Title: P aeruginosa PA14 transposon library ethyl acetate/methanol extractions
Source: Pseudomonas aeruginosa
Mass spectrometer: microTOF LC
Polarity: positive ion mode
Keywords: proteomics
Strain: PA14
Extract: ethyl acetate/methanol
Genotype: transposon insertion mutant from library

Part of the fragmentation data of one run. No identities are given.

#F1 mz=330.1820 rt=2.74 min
169.098	100
141.104	68
217.135	63
245.132	52
298.157	47
120.081	46
270.164	45
70.066	35
199.113	32
218.143	24

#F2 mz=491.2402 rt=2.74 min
217.136	100
376.173	82
245.129	72
201.109	68
104.056	59
229.108	53
263.141	47
120.086	32
116.077	26
70.067	22

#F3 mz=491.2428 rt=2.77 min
217.136	100
376.171	76
263.144	62
229.106	57
201.105	51
245.134	48
120.083	27
360.202	22
116.076	22
218.138	20

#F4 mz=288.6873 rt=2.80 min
110.073	100
223.158	73
178.136	50
111.073	16
93.048	15
251.153	14
70.068	11
95.066	10
178.048	10
159.037	9

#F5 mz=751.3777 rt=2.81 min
263.142	100
489.232	97
326.174	76
360.196	49
261.124	45
233.128	40
197.134	40
461.242	34
392.183	30
166.088	29

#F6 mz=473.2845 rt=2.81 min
229.156	100
217.134	33
183.145	12
216.117	10
120.082	9
70.067	9
183.084	8
245.131	7
278.039	6
155.078	6

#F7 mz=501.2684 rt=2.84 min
230.115	100
183.152	45
229.099	32
213.086	31
337.227	30
233.132	25
217.136	24
252.135	24
301.189	24
365.228	20

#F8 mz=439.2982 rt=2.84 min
229.157	100
326.208	82
183.152	41
211.144	25
70.066	18
327.219	15
86.100	11
230.158	8
126.057	5
120.081	5

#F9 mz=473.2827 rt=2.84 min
229.156	100
217.136	43
230.159	19
245.126	16
98.035	12
70.069	11
377.153	8
84.046	8
363.161	8
233.056	7

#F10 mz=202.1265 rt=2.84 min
159.070	100
202.126	69
160.073	20
130.068	10
172.078	9
161.078	5
158.061	4

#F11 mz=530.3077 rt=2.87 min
229.158	100
155.084	35
127.090	18
230.160	11
284.143	8
70.066	4
302.153	4

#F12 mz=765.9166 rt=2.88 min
229.158	100
530.299	19
155.083	18
230.156	16
337.228	12
376.223	10
365.218	10
594.323	8
127.089	7
217.138	7
